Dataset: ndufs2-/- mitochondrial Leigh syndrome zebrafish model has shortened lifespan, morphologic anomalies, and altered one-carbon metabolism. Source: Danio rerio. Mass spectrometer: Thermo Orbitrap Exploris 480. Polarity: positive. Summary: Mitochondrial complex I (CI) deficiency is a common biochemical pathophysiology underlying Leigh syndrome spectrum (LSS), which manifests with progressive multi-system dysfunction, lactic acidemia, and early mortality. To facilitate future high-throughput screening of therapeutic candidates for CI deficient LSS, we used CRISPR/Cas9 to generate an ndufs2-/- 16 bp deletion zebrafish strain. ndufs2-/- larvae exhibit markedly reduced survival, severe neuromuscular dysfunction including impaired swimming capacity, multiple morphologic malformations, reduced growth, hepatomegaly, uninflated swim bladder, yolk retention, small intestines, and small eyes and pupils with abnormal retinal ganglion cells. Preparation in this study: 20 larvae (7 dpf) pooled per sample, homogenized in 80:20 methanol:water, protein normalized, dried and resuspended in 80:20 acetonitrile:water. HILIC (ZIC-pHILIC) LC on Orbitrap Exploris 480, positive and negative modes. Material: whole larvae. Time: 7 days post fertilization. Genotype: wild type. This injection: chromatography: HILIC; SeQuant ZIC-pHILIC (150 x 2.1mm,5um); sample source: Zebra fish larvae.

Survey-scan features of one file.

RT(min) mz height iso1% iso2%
1.63 245.186 2.0e7 - -
1.63 231.171 1.4e7 - -
1.63 313.274 6.1e6 21 -
1.63 316.224 3.7e6 - -
1.63 332.219 3.2e6 - -
1.63 302.208 3.1e6 - -
1.63 431.287 1.9e6 - -
1.63 314.233 1.6e6 - -
1.63 300.218 1.5e6 - -
1.65 208.155 2.5e7 9 -
1.65 341.306 7.8e6 22 -
1.65 247.167 3.3e6 13 -
1.65 206.139 1.9e6 - -
1.67 526.315 3.3e7 27 3
1.67 570.284 7.3e6 30 -
1.67 836.545 4.9e6 45 8
1.67 498.284 3.6e6 26 -
1.67 554.346 1.6e6 19 -
1.67 482.289 1.6e6 24 -
1.67 508.304 1.6e6 - -
1.79 455.297 5.3e6 - -
1.94 114.066 3.2e6 - -
2.15 114.066 3.6e6 - -
2.37 497.344 4.9e6 - -
2.44 212.096 7.5e6 - -
2.44 483.328 5.4e6 - -
2.49 122.081 3.9e6 - -
2.49 246.171 3.4e6 - -
2.51 212.096 7.9e6 - -
2.58 212.096 7.9e6 - -
2.60 122.081 4.3e6 - -
2.60 168.066 1.6e6 9 -
2.63 210.134 2.3e6 - -
2.65 118.123 1.8e6 8 -
2.68 246.171 4.0e6 12 -
2.68 170.129 3.7e6 - -
2.72 212.096 8.7e6 - -
2.72 118.086 2.9e6 - -
2.72 112.112 2.7e6 - -
2.77 122.081 4.2e6 - -
2.84 114.066 3.2e6 - -
2.86 483.329 3.9e6 - -
2.89 212.096 8.9e6 - -
3.01 483.329 3.1e6 - -
3.06 212.096 8.9e6 - -
3.08 112.112 2.5e6 8 -
3.17 170.129 3.9e6 - -
3.22 760.587 6.7e6 - -
3.22 122.081 4.1e6 - -
3.22 112.112 2.4e6 - -
3.27 114.066 2.9e6 - -
3.27 171.150 2.1e6 - -
3.29 210.134 2.3e6 - -
3.32 118.087 2.9e6 - -
3.32 130.159 2.1e6 - -
3.39 122.081 4.2e6 - -
3.39 112.112 2.6e6 - -
3.39 171.113 1.9e6 - -
3.41 212.096 9.9e6 - -
3.41 760.587 6.2e6 - -
3.44 170.129 4.3e6 - -
3.58 760.587 5.6e6 - -
3.67 122.081 3.7e6 - -
3.70 114.066 2.7e6 - -
3.77 170.129 5.3e6 - -
3.77 246.171 2.3e6 - -
3.79 118.087 2.9e6 - -
3.87 170.129 4.1e6 - -
3.89 760.587 3.0e6 - -
3.91 114.066 2.2e6 - -
4.15 268.105 3.7e6 - -
4.15 246.171 1.8e6 - -
4.32 114.066 2.1e6 - -
4.44 170.129 4.0e6 - -
4.49 114.066 2.4e6 - -
4.49 134.118 2.3e6 8 -
4.61 170.129 6.8e6 - -
4.61 114.066 3.3e6 - -
4.65 122.081 1.6e6 - -
4.70 278.089 2.6e7 9 -
4.70 232.155 3.6e6 15 -
4.75 170.129 1.1e7 - -
4.75 194.068 4.1e6 8 -
4.77 236.078 7.9e7 0 1
4.77 318.082 1.9e7 11 1
4.77 237.082 8.1e6 4 1
4.77 166.073 4.1e6 7 -
4.77 218.068 2.8e6 9 -
4.77 591.192 2.0e6 22 4
4.77 237.075 1.5e6 13 -
4.80 296.100 4.5e7 13 1
4.80 278.089 3.1e7 11 1
4.80 334.056 1.3e7 11 7
4.80 159.028 4.8e6 - -
4.80 175.002 4.2e6 - -
4.80 130.159 3.0e6 11 -
4.80 613.174 3.0e6 25 4
4.80 208.083 2.9e6 7 -
4.82 196.109 1.8e6 12 -
4.84 275.161 2.3e6 12 -
